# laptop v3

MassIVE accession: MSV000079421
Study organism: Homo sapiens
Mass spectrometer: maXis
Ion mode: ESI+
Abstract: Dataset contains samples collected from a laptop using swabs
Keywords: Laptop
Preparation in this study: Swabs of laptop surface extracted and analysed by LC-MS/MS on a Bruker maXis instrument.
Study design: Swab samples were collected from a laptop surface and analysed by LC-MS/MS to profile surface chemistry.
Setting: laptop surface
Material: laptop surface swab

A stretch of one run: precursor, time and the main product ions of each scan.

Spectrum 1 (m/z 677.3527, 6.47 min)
peak_mz <- c(677.349, 184.074, 675.441, 557.402, 125.002, 291.236, 661.452, 283.116, 674.419, 195.059, 597.391, 105.071, 121.101, 171.101, 435.275, 131.088, 337.096, 277.143, 165.083, 305.166, 675.367, 317.190, 211.141, 674.376, 125.101, 125.040, 131.006, 167.132, 354.265, 471.316, 93.068, 227.132, 499.317, 211.099, 645.405, 121.065)
I <- c(100, 30, 29, 21, 19, 15, 14, 13, 13, 12, 12, 12, 12, 12, 12, 11, 11, 11, 11, 11, 10, 10, 10, 10, 9, 9, 9, 9, 9, 9, 9, 9, 8, 8, 8, 8)

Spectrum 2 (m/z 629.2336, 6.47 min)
peak_mz <- c(629.237, 317.174, 261.110, 627.413, 261.144, 105.074, 149.133, 187.150, 410.134, 335.209, 513.379, 207.038, 333.168, 189.166, 161.131, 627.342, 331.150, 223.149, 431.265, 175.110, 507.198, 251.224, 107.086, 137.097, 214.162, 99.079, 346.276, 521.468, 566.496, 626.398, 161.163, 251.159, 142.944, 218.112, 590.389, 249.173)
I <- c(100, 65, 61, 43, 36, 34, 31, 29, 27, 26, 25, 24, 23, 22, 22, 22, 21, 21, 21, 21, 21, 20, 20, 20, 20, 19, 19, 19, 19, 19, 19, 19, 18, 18, 18, 18)

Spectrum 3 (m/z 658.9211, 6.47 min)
peak_mz <- c(658.917, 167.106, 657.396, 335.181, 656.433, 417.337, 191.106, 385.239, 313.275, 469.343, 171.103, 473.356, 655.412, 333.209, 469.371, 471.314, 125.096, 163.112, 153.124, 409.346, 213.087, 341.189, 203.182, 369.218, 387.244, 156.144, 351.208, 365.133, 451.311, 501.320, 545.372, 311.257, 271.200, 657.341, 274.126, 398.973)
I <- c(100, 55, 47, 38, 35, 31, 28, 28, 27, 27, 27, 26, 25, 22, 22, 22, 22, 22, 21, 21, 21, 21, 21, 21, 20, 20, 19, 19, 19, 19, 19, 18, 18, 18, 18, 17)

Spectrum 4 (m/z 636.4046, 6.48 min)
peak_mz <- c(636.409, 634.339, 633.326, 633.437, 634.437, 317.173, 311.247, 229.152, 227.129, 433.308, 319.239, 335.179, 253.157, 311.184, 223.133, 419.328, 339.250, 481.173, 619.393, 325.195, 297.256, 319.698, 205.124, 305.140, 109.062, 157.094, 475.021, 478.973, 153.088, 175.146, 191.185, 273.192, 95.080, 320.022, 467.269, 479.341)
I <- c(100, 39, 35, 31, 29, 24, 17, 17, 13, 13, 11, 11, 11, 9, 9, 9, 9, 9, 9, 9, 8, 8, 8, 8, 8, 8, 8, 8, 8, 8, 8, 8, 8, 8, 8, 8)

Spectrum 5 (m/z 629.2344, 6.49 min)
peak_mz <- c(629.234, 261.109, 317.166, 409.126, 421.346, 97.099, 132.085, 262.115, 489.319, 105.031, 289.193, 497.328, 93.082, 147.113, 343.181, 295.155, 201.101, 610.482, 171.122, 321.159, 113.103, 121.105, 133.103, 214.165, 467.302, 257.229, 336.248, 408.353, 173.125, 287.188, 366.291, 474.986, 91.052, 508.191, 187.142, 254.119)
I <- c(100, 33, 28, 24, 17, 16, 16, 15, 15, 14, 14, 13, 12, 12, 12, 12, 11, 11, 11, 11, 11, 11, 11, 11, 11, 10, 10, 10, 10, 10, 10, 10, 10, 10, 10, 10)

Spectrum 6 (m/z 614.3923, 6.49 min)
peak_mz <- c(614.391, 612.418, 611.392, 325.196, 135.117, 597.450, 527.118, 293.219, 331.190, 597.416, 151.112, 347.165, 489.369, 545.335, 311.257, 471.180, 251.155, 101.044, 180.112, 353.178, 421.349, 551.084, 114.006, 223.093, 230.817, 276.132, 291.137, 380.733, 399.276, 435.342, 459.291, 161.095, 167.116, 320.172, 333.199, 385.352)
I <- c(100, 10, 10, 7, 6, 6, 5, 5, 5, 5, 5, 4, 4, 4, 4, 4, 4, 4, 4, 4, 4, 4, 4, 4, 4, 4, 4, 4, 4, 4, 4, 4, 4, 4, 4, 4)

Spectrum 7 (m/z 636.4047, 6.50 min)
peak_mz <- c(633.434, 636.409, 634.437, 317.171, 634.337, 634.374, 171.105, 451.325, 633.337, 391.294, 417.335, 318.177, 435.330, 437.326, 611.425, 611.443, 619.452, 213.165, 313.215, 291.190, 109.886, 389.230, 347.217, 612.447, 182.128, 217.088, 133.090, 337.114, 147.131, 342.130, 390.239, 121.105, 167.114, 177.112, 265.109, 331.141)
I <- c(100, 89, 50, 40, 34, 33, 24, 22, 20, 19, 18, 18, 17, 17, 17, 17, 17, 16, 16, 15, 15, 14, 13, 13, 13, 13, 13, 13, 13, 13, 13, 12, 12, 12, 12, 12)

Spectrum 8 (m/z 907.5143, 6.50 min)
peak_mz <- c(283.018, 905.528, 647.486, 551.337, 171.107, 903.566, 629.464, 648.487, 317.214, 155.104, 905.572, 241.159, 847.549, 415.220, 887.514, 366.204, 313.281, 437.213, 693.445, 904.514, 904.600, 554.344, 903.524, 184.103, 207.072, 409.230, 592.379, 593.366, 251.096, 392.966, 321.181, 473.279, 519.308, 649.481, 149.096, 165.128)
I <- c(100, 81, 81, 72, 67, 55, 49, 46, 43, 42, 41, 37, 34, 33, 33, 32, 31, 31, 31, 31, 31, 30, 30, 30, 30, 30, 30, 29, 29, 29, 29, 29, 29, 29, 28, 28)

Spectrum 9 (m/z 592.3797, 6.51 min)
peak_mz <- c(592.381, 551.330, 552.337, 589.384, 590.383, 493.340, 553.332, 590.406, 410.347, 590.332, 293.173, 311.261, 293.212, 491.322, 590.031, 429.268, 209.079, 259.159, 127.107, 283.205, 576.397, 157.099, 143.104, 193.910, 419.339, 535.303, 573.141, 165.086, 201.137, 572.194, 95.087, 319.307, 61.061, 155.121, 331.289, 485.321)
I <- c(100, 34, 15, 9, 7, 7, 6, 6, 6, 6, 5, 5, 4, 4, 4, 4, 4, 4, 4, 4, 4, 3, 3, 3, 3, 3, 3, 3, 3, 3, 3, 3, 3, 3, 3, 3)

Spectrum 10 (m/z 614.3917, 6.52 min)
peak_mz <- c(614.391, 611.424, 611.378, 612.396, 388.249, 245.139, 317.173, 406.310, 396.363, 549.393, 277.173, 345.213, 371.249, 169.130, 339.255, 109.064, 287.197, 429.260, 107.047, 151.072, 311.258, 336.251, 156.099, 161.046, 234.952, 482.168, 443.284, 609.293, 356.294, 571.391, 51.923, 263.133, 187.161, 207.020, 237.140, 183.140)
I <- c(100, 46, 32, 24, 22, 21, 20, 20, 18, 18, 18, 17, 16, 15, 15, 15, 15, 15, 15, 15, 15, 15, 14, 14, 14, 14, 14, 14, 14, 14, 14, 14, 13, 13, 13, 13)

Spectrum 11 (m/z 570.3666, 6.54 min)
peak_mz <- c(570.367, 568.392, 567.373, 568.333, 145.100, 253.176, 142.079, 209.111, 235.119, 272.850, 510.366, 551.382, 139.082, 189.120, 429.265, 235.178, 98.111, 314.659, 562.207, 319.247, 560.841, 132.090, 177.123, 229.077, 151.079, 531.822, 547.490, 109.098, 313.193, 399.291, 190.163, 307.048, 413.228, 462.301, 351.692)
I <- c(100, 14, 7, 5, 4, 4, 4, 4, 4, 3, 3, 3, 3, 3, 3, 3, 3, 3, 3, 3, 3, 3, 3, 3, 3, 3, 3, 3, 3, 3, 3, 3, 3, 3, 3)

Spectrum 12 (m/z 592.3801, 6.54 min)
peak_mz <- c(592.384, 551.329, 589.396, 553.353, 552.337, 311.259, 590.386, 333.239, 413.388, 554.348, 275.160, 267.163, 323.190, 359.220, 312.256, 395.311, 419.326, 551.378, 368.288, 116.873, 557.422, 427.296, 550.668, 153.097, 261.144, 175.122, 318.176, 403.326, 123.082, 135.080, 191.142, 337.219, 123.878, 157.097, 149.098, 177.160)
I <- c(100, 39, 38, 36, 30, 26, 21, 14, 14, 14, 14, 13, 13, 13, 12, 12, 12, 11, 11, 11, 11, 11, 11, 11, 11, 11, 11, 11, 10, 10, 10, 10, 10, 10, 10, 10)

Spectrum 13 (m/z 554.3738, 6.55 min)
peak_mz <- c(552.348, 551.352, 552.379, 535.389, 167.075, 495.286, 533.359, 157.099, 125.082, 293.180, 177.102, 201.191, 255.125, 295.157, 343.179, 226.077, 125.098, 302.203, 197.161, 515.328, 135.105, 127.069, 319.197, 447.314, 171.104, 185.129, 209.117, 265.144, 283.218, 315.192, 348.147, 438.193, 441.187, 193.119, 235.203, 403.194)
I <- c(100, 86, 35, 32, 29, 27, 27, 26, 26, 26, 25, 24, 24, 24, 24, 24, 23, 23, 23, 23, 22, 22, 22, 22, 21, 21, 21, 21, 21, 21, 21, 21, 21, 21, 21, 21)

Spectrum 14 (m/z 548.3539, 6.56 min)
peak_mz <- c(548.354, 545.342, 546.350, 261.107, 435.295, 365.139, 403.249, 224.105, 345.174, 438.257, 119.067, 315.213, 489.312, 317.229, 355.218, 199.098, 258.100, 91.057, 431.270, 251.123, 546.267, 277.154, 510.364, 546.834, 95.970, 191.138, 314.211, 315.379, 337.255, 113.099, 209.117, 102.064, 155.109, 194.093, 208.072, 231.176)
I <- c(100, 16, 5, 3, 3, 2, 2, 2, 2, 2, 2, 2, 2, 2, 2, 2, 2, 2, 2, 2, 2, 2, 2, 2, 2, 2, 2, 2, 2, 2, 2, 2, 2, 2, 2, 2)

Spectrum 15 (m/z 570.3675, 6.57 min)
peak_mz <- c(570.368, 567.355, 227.131, 223.088, 131.084, 449.315, 313.271, 257.200, 289.710, 267.150, 568.331, 568.387, 213.133, 381.311, 399.233, 538.381, 233.139, 127.119, 286.107, 351.208, 364.258, 553.279, 70.073, 531.326, 133.106, 304.155, 360.865, 567.391, 560.158, 337.120, 553.443, 154.093, 163.107, 105.071, 141.040, 181.197)
I <- c(100, 44, 33, 30, 28, 25, 24, 21, 21, 21, 21, 21, 21, 21, 20, 20, 20, 19, 19, 19, 19, 19, 19, 19, 18, 18, 18, 18, 18, 18, 18, 17, 17, 17, 17, 17)

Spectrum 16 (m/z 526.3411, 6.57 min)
peak_mz <- c(526.342, 523.337, 191.180, 451.324, 484.389, 149.095, 329.317, 259.220, 217.190, 507.363, 524.365, 523.388, 209.113, 472.377, 241.206, 95.087, 199.143, 141.030, 178.096, 522.762, 169.125, 357.188, 175.162, 329.222, 337.332, 396.015, 491.378, 121.101, 244.136, 288.740, 403.240)
I <- c(100, 6, 4, 4, 3, 3, 3, 2, 2, 2, 2, 2, 2, 2, 2, 2, 2, 2, 2, 2, 2, 2, 2, 2, 2, 2, 2, 2, 2, 2, 2)

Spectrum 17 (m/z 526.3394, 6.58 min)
peak_mz <- c(526.338, 153.089, 480.265, 293.215, 523.385, 523.327, 385.219, 506.358, 152.109, 524.362, 147.113, 280.194, 325.198, 511.346, 137.098, 195.119, 483.377, 123.084, 381.718, 191.107, 267.156, 447.323, 105.069, 143.080, 231.104, 483.998, 109.070, 189.096, 365.233, 431.784, 199.126, 235.178, 343.115, 499.978, 505.345, 332.353)
I <- c(100, 3, 3, 3, 3, 3, 2, 2, 2, 2, 2, 2, 2, 2, 2, 2, 2, 2, 2, 2, 2, 2, 2, 2, 2, 2, 2, 2, 2, 2, 2, 2, 2, 2, 2, 2)

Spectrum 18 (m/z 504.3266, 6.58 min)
peak_mz <- c(504.328, 293.203, 233.113, 501.339, 502.309, 127.037, 261.104, 501.321, 501.304, 132.822, 85.989, 145.099, 203.107, 98.979, 142.937, 487.344, 202.168, 151.110, 187.150, 221.116, 155.104, 207.114, 313.161, 332.183, 161.132, 191.108, 123.091, 149.098, 248.279, 502.365, 171.082, 207.094, 295.140, 319.250, 458.327, 159.104)
I <- c(100, 8, 4, 3, 3, 3, 3, 3, 3, 3, 3, 3, 3, 2, 2, 2, 2, 2, 2, 2, 2, 2, 2, 2, 2, 2, 2, 2, 2, 2, 2, 2, 2, 2, 2, 2)

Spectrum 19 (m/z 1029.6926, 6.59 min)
peak_mz <- c(1029.688, 1027.609, 115.037, 1025.588, 1026.736, 510.261, 293.206, 448.298, 388.190, 537.319, 974.588, 699.415, 76.942, 421.225, 701.414, 137.072, 622.364, 319.197, 580.313, 317.182, 335.176, 432.239, 539.349, 545.267, 69.096, 169.945, 133.097, 417.256, 441.298, 695.403, 721.351, 1027.721, 98.111, 273.063, 309.164, 489.286)
I <- c(100, 17, 16, 12, 11, 11, 11, 11, 10, 10, 10, 9, 9, 9, 9, 9, 9, 8, 8, 8, 8, 8, 8, 8, 8, 8, 8, 8, 8, 8, 8, 8, 8, 8, 8, 8)

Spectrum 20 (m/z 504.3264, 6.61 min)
peak_mz <- c(504.328, 233.114, 502.316, 207.097, 273.176, 486.360, 351.246, 466.349, 234.116, 293.208, 487.346, 485.345, 86.002, 144.074, 169.122, 225.106, 327.399, 251.139, 465.340, 501.282, 155.101, 163.113, 257.174, 296.234, 344.181, 294.202, 175.064, 212.124, 229.890, 465.100, 129.070, 172.093)
I <- c(100, 4, 3, 3, 3, 2, 2, 2, 2, 2, 2, 2, 2, 2, 2, 2, 2, 2, 2, 2, 2, 2, 2, 2, 2, 2, 2, 2, 2, 2, 2, 2)

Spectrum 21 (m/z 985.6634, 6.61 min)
peak_mz <- c(985.662, 983.584, 167.104, 165.095, 983.645, 495.323, 584.370, 245.143, 981.631, 121.100, 658.360, 227.133, 529.356, 935.519, 249.151, 349.194, 166.097, 183.135, 279.179, 395.205, 434.280, 628.337, 195.142, 452.937, 435.284, 487.320, 516.362, 689.251, 726.333, 124.940, 191.107, 289.209, 715.457, 289.172, 293.211, 417.217)
I <- c(100, 9, 7, 7, 7, 7, 6, 6, 6, 6, 5, 5, 5, 5, 5, 5, 5, 5, 5, 5, 5, 5, 4, 4, 4, 4, 4, 4, 4, 4, 4, 4, 4, 4, 4, 4)

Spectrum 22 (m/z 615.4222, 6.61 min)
peak_mz <- c(615.424, 613.404, 227.135, 165.089, 207.100, 317.176, 345.205, 425.334, 125.099, 63.090, 175.085, 153.086, 201.137, 278.228, 518.288, 172.919, 226.098, 227.175, 147.082, 230.922, 115.961, 547.368, 325.200, 389.261, 549.030, 305.166, 355.176, 405.248, 425.379, 426.282, 293.206, 325.154, 337.196, 393.312, 531.353, 134.962)
I <- c(100, 24, 16, 14, 14, 12, 12, 12, 11, 10, 10, 10, 10, 9, 9, 9, 9, 9, 9, 9, 9, 9, 9, 9, 9, 8, 8, 8, 8, 8, 8, 8, 8, 8, 8, 8)

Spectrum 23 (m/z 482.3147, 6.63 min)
peak_mz <- c(482.314, 109.064, 201.165, 479.329, 465.329, 337.237, 269.230, 357.247, 327.197, 286.245, 445.407, 45.904, 173.128, 176.966, 477.351, 479.295, 245.147, 110.105, 123.084, 299.117, 345.137, 464.393, 210.119, 91.057, 133.056, 241.171, 387.255, 128.058, 175.154, 193.133, 231.177, 119.080, 225.157)
I <- c(100, 5, 4, 4, 3, 3, 3, 3, 3, 3, 3, 2, 2, 2, 2, 2, 2, 2, 2, 2, 2, 2, 2, 2, 2, 2, 2, 2, 2, 2, 2, 2, 2)

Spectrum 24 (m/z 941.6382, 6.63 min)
peak_mz <- c(941.636, 939.556, 939.615, 938.592, 928.508, 757.459, 109.100, 121.101, 589.321, 191.107, 631.422, 46.984, 267.162, 491.364, 253.210, 271.214, 109.062, 128.118, 293.166, 399.228, 483.322, 151.074, 212.112, 223.100, 523.378, 429.285, 501.345, 184.077, 197.130, 227.137, 313.211, 939.688, 217.085, 491.245, 502.285, 179.060)
I <- c(100, 8, 7, 6, 6, 6, 6, 6, 5, 4, 4, 4, 4, 4, 4, 4, 4, 4, 4, 4, 4, 4, 4, 4, 4, 4, 4, 4, 4, 4, 4, 4, 4, 4, 4, 4)

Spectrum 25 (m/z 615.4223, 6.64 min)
peak_mz <- c(317.173, 613.409, 235.128, 176.084, 485.326, 389.191, 117.069, 613.353, 126.025, 251.164, 501.320, 271.181, 435.354, 185.124, 194.099, 433.249, 97.068, 147.117, 317.253, 110.895, 121.109, 227.131, 249.173, 252.127, 298.179, 183.100, 421.350, 482.310, 513.287, 147.138, 181.125, 181.149, 47.926, 105.076, 145.102, 315.177)
I <- c(100, 88, 75, 73, 70, 69, 68, 65, 56, 54, 53, 52, 50, 50, 49, 49, 48, 48, 48, 47, 47, 47, 47, 47, 47, 46, 46, 46, 46, 45, 45, 45, 44, 44, 43, 43)

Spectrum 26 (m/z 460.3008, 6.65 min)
peak_mz <- c(460.299, 303.197, 275.161, 217.874, 443.305, 323.696, 268.209, 224.832, 452.790, 122.036, 376.669, 457.796, 414.225, 123.133, 173.131, 191.102, 117.038, 165.092, 317.200, 167.065, 227.132, 245.075, 343.204, 199.168, 394.477, 413.359, 439.346, 207.129, 211.210, 249.120, 323.217, 457.341, 177.077, 298.196, 445.025)
I <- c(100, 4, 3, 3, 3, 3, 3, 3, 3, 3, 3, 3, 3, 3, 3, 3, 3, 3, 3, 2, 2, 2, 2, 2, 2, 2, 2, 2, 2, 2, 2, 2, 2, 2, 2)

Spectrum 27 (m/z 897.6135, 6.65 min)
peak_mz <- c(897.612, 895.569, 427.211, 893.604, 893.560, 895.625, 519.353, 894.609, 894.600, 227.131, 894.542, 499.294, 121.099, 549.312, 862.451, 178.106, 269.086, 419.234, 594.361, 491.303, 563.318, 165.913, 234.170, 139.056, 218.197, 490.333, 894.749, 131.079, 163.117, 220.140, 257.149, 352.274, 169.086, 267.183, 291.167, 105.071)
I <- c(100, 5, 5, 4, 4, 4, 4, 4, 4, 3, 3, 3, 3, 3, 3, 3, 3, 3, 3, 3, 3, 3, 3, 2, 2, 2, 2, 2, 2, 2, 2, 2, 2, 2, 2, 2)

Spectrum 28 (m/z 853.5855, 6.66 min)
peak_mz <- c(853.586, 851.524, 851.448, 276.204, 495.354, 851.623, 850.556, 233.075, 279.157, 511.324, 49.034, 662.459, 437.294, 525.358, 570.892, 563.329, 144.146, 367.198, 664.416, 153.122, 613.394, 850.517, 170.098, 171.072, 267.158, 649.432, 163.108, 239.052, 471.249, 833.512, 202.103, 349.261, 387.670, 467.269, 849.592, 335.182)
I <- c(100, 4, 3, 3, 3, 3, 3, 3, 3, 3, 2, 2, 2, 2, 2, 2, 2, 2, 2, 2, 2, 2, 2, 2, 2, 2, 2, 2, 2, 2, 2, 2, 2, 2, 2, 2)

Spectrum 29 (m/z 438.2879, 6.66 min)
peak_mz <- c(438.288, 435.280, 109.109, 302.704, 145.105, 199.109, 275.210, 254.164, 411.723, 93.068, 215.182, 263.172, 133.024, 151.072, 221.187, 287.231, 435.769, 167.116, 267.158, 166.128, 399.362, 408.309, 107.045, 175.038, 253.264, 321.254, 375.293, 435.312, 125.098, 141.056, 221.153, 320.228, 157.102, 285.186, 135.045, 161.130)
I <- c(100, 7, 6, 5, 5, 4, 4, 4, 4, 4, 4, 4, 4, 4, 4, 4, 4, 4, 4, 4, 4, 4, 4, 4, 4, 4, 4, 4, 4, 4, 4, 4, 3, 3, 3, 3)

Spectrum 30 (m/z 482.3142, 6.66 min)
peak_mz <- c(482.312, 480.340, 107.088, 479.336, 181.122, 281.204, 195.192, 425.310, 407.302, 97.066, 176.116, 275.166, 203.193, 333.199, 151.116, 209.134, 109.069, 140.078, 294.243, 165.097, 290.896, 244.767, 336.186, 343.304, 207.106, 297.177, 332.234, 339.245, 463.284, 167.126, 221.179, 265.967, 311.134, 415.371, 89.990, 159.117)
I <- c(100, 25, 20, 19, 19, 18, 17, 17, 16, 14, 14, 14, 14, 13, 13, 13, 13, 13, 13, 13, 13, 12, 12, 12, 12, 12, 12, 12, 12, 11, 11, 11, 11, 11, 11, 11)
